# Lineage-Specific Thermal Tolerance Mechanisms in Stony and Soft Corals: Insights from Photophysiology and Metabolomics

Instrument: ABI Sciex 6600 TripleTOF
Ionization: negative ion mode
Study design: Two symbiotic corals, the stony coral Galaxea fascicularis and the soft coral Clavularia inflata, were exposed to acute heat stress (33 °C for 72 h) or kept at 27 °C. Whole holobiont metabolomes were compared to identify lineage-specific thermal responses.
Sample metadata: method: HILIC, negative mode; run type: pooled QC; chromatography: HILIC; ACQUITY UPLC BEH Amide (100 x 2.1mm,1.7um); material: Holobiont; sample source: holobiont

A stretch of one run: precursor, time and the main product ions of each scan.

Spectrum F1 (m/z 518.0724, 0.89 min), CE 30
-----
78.9184/100
80.9165/12
101.0211/4
112.0402/35
143.0327/5
196.0603/33
240.0485/19
268.0802/32
-----

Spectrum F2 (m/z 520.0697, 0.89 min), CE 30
-----
80.9160/100
112.0377/12
143.0361/5
196.0624/40
222.0378/5
240.0499/14
268.0809/32
286.0895/4
-----

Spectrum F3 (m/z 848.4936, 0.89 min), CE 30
-----
752.5569/100
754.5657/20
848.5001/17
-----

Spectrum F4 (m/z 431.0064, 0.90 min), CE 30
-----
78.9185/84
80.9171/20
111.0399/7
116.9281/9
154.0506/8
159.0226/15
167.1390/6
199.0447/7
216.0255/21
226.0341/100
232.0514/19
243.0424/23
249.1896/13
262.0643/53
262.0780/24
275.1640/8
289.0795/44
289.0966/18
293.1752/40
321.2430/13
325.1980/29
345.2365/29
-----

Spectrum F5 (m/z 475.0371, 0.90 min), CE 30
-----
61.9883/16
78.9178/100
80.9175/19
112.0380/5
199.0562/6
223.0699/6
278.0546/6
318.1573/7
339.3250/8
-----

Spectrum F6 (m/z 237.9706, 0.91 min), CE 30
-----
78.9190/100
-----

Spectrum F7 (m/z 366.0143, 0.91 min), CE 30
-----
78.9189/47
80.9158/5
348.2574/100
-----

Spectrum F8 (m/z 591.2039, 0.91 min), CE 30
-----
78.9190/70
80.9165/100
564.3234/10
-----

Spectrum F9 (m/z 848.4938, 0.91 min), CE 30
-----
752.5557/100
754.5693/19
848.5025/15
-----

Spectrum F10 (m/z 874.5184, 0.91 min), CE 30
-----
752.5519/6
778.5677/51
780.5849/100
874.5194/28
-----

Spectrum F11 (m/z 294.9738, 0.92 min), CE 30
-----
80.9170/100
-----

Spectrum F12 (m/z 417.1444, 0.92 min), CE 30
-----
78.9177/7
80.9165/100
-----
